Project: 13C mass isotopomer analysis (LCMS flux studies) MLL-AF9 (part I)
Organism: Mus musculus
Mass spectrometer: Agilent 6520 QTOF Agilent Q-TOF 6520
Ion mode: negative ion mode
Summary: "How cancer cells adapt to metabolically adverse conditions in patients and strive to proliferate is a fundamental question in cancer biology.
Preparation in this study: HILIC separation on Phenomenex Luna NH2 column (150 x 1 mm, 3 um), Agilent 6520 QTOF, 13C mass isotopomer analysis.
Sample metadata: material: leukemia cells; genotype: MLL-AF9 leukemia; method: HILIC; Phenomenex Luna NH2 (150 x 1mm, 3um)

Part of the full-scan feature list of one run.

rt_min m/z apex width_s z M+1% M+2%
27.61 673.480 9.7e3 118 1 46 -
27.62 653.094 4.4e4 16 1 49 68
27.62 455.059 1.1e4 8 1 33 60
27.69 647.464 1.1e4 117 1 44 17
27.71 469.111 9.5e3 13 1 38 50
27.71 433.134 8.2e3 13 1 43 24
27.72 810.528 1.2e5 22 1 48 -
27.77 667.146 1.7e4 15 1 60 66
27.81 836.543 1.4e4 27 1 54 19
27.82 789.537 9.0e3 29 - - -
27.86 515.150 1.3e5 18 1 38 50
27.86 479.173 4.3e4 15 1 39 20
27.87 786.529 3.3e5 29 1 47 12
27.89 465.130 1.6e4 72 1 40 -
27.91 713.185 1.2e5 18 1 52 62
27.91 659.197 2.2e4 15 1 51 29
27.94 579.103 7.3e3 7 - - -
27.99 729.112 7.3e3 23 1 51 34
28.04 888.574 9.4e3 53 - - -
28.07 727.113 1.0e4 26 1 58 -
28.09 737.177 6.3e3 30 1 61 -
28.11 887.564 1.7e4 51 - - -
28.14 773.152 9.1e4 27 1 55 66
28.14 577.124 2.4e4 23 1 39 51
28.14 824.543 6.2e3 33 - - -
28.16 575.116 3.0e4 24 1 51 -
28.17 746.527 8.1e3 41 1 45 -
28.31 787.204 1.6e4 19 1 62 67
28.32 589.168 3.6e4 19 1 46 55
28.32 553.191 9.2e3 21 1 45 24
28.42 812.543 2.4e4 35 - - -
28.47 635.208 5.4e5 22 1 46 54
28.47 599.231 8.4e4 21 1 49 21
28.51 800.544 5.8e3 37 - - -
28.52 813.547 1.3e4 33 - - -
28.59 849.171 1.1e4 33 1 53 -
28.59 848.173 9.0e3 33 - - -
28.62 714.506 1.9e4 82 - - -
28.64 847.171 1.4e4 32 - - -
28.66 391.288 1.3e4 59 - - -
28.69 367.243 3.4e4 56 1 28 41
28.69 715.509 8.9e3 78 - - -
28.81 740.522 1.1e4 111 - - -
28.82 913.579 1.5e4 31 - - -
28.84 663.189 8.7e3 27 1 51 63
28.84 719.217 5.8e3 30 1 60 31
28.86 695.175 1.3e5 28 1 52 59
28.89 914.583 8.9e3 30 1 32 9
28.96 907.262 1.8e4 32 1 72 73
28.97 443.238 1.0e4 40 1 36 -
29.01 709.226 1.8e4 30 1 61 62
29.06 574.495 4.9e4 144 - - -
29.07 393.276 7.8e3 20 1 21 39
29.09 837.549 2.4e4 40 1 73 -
29.12 853.274 8.9e3 29 1 71 47
29.17 465.122 7.5e3 18 - - -
29.22 839.559 7.6e3 44 1 33 -
29.27 969.229 1.3e4 49 1 61 32
29.29 967.229 1.6e4 46 - - -
29.31 863.566 1.9e5 41 1 49 16
29.36 968.231 1.2e4 46 - - -
29.64 576.495 2.2e4 146 - - -
29.66 390.310 6.3e3 66 - - -
29.69 575.499 2.0e4 141 - - -
29.69 577.498 8.4e3 138 - - -
29.71 389.307 2.2e4 62 - - -
29.71 465.123 6.6e3 10 - - -
29.79 889.581 2.3e4 50 1 56 -
29.91 829.285 4.9e4 42 1 63 68
29.96 793.307 1.1e4 36 1 68 37
30.12 788.544 7.5e4 62 1 48 -
30.21 723.514 2.7e4 103 - - -
30.24 790.551 1.0e4 65 - - -
30.26 722.512 5.7e4 94 - - -
30.46 672.495 5.9e3 71 - - -
30.52 748.528 1.6e4 90 1 52 -
30.52 889.251 7.6e3 75 1 66 70
30.56 819.594 8.0e3 203 - - -
30.72 794.547 2.9e4 204 1 49 47
30.81 818.591 1.5e4 202 - - -
30.86 744.553 6.8e3 258 - - -
31.04 465.147 6.2e3 97 - - -
31.19 698.512 5.4e4 54 1 47 -
31.24 724.526 2.0e4 99 - - -
31.36 516.282 6.2e3 65 - - -
31.39 700.521 8.6e3 90 - - -
31.41 725.529 9.3e3 92 - - -
31.46 517.277 8.0e3 76 1 38 -
31.51 515.280 1.5e4 120 - - -
31.86 1025.362 7.7e3 65 - - -
31.91 1023.362 9.3e3 77 - - -
31.97 821.570 1.4e4 163 - - -
31.99 1024.364 7.1e3 75 - - -
32.02 465.145 6.0e3 46 - - -
32.04 820.565 2.7e4 171 - - -
32.04 822.565 1.2e4 160 - - -
32.14 791.542 1.0e4 60 - - -
32.32 790.539 1.9e4 62 - - -
